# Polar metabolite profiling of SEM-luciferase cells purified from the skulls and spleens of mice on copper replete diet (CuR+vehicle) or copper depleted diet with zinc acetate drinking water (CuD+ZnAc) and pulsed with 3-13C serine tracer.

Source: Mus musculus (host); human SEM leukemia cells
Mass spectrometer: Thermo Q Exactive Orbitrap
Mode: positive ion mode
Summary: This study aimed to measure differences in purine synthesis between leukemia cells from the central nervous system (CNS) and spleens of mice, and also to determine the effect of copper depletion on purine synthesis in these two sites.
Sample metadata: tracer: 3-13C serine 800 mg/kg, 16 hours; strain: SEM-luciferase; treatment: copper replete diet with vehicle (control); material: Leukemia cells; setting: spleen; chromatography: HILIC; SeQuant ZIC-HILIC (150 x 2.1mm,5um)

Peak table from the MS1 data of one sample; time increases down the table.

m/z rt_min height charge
445.026 2.17 5.4e5 -
739.418 2.17 4.6e5 -
505.311 2.17 3.9e5 -
460.285 2.19 1.6e6 -
446.234 2.19 1.5e6 -
415.231 2.19 1.3e6 -
342.248 2.19 1.3e6 -
386.271 2.19 1.2e6 -
371.280 2.19 6.8e5 -
247.082 2.19 4.4e5 -
402.211 2.21 1.6e6 -
411.200 2.21 1.6e6 -
222.028 2.21 1.6e6 -
198.148 2.21 1.1e6 -
384.255 2.21 5.7e5 -
514.188 2.21 5.6e5 -
224.025 2.21 5.5e5 -
402.190 2.21 5.2e5 -
707.508 2.21 3.8e5 -
453.317 2.23 1.2e6 -
666.235 2.23 9.2e5 1
533.067 2.23 7.4e5 -
122.071 2.23 6.3e5 -
125.015 2.23 5.9e5 -
386.217 2.23 4.8e5 -
209.052 2.23 4.3e5 -
89.059 2.23 4.1e5 -
123.080 2.23 3.8e5 -
97.076 2.23 3.4e5 -
844.623 2.24 6.9e5 -
231.166 2.24 5.5e5 -
254.088 2.26 1.1e6 -
239.062 2.26 7.6e5 -
146.117 2.26 6.9e5 -
814.656 2.26 4.4e5 -
286.191 2.26 3.9e5 -
207.055 2.28 1.2e6 -
120.080 2.28 8.5e5 -
164.073 2.28 7.1e5 -
156.138 2.28 4.8e5 -
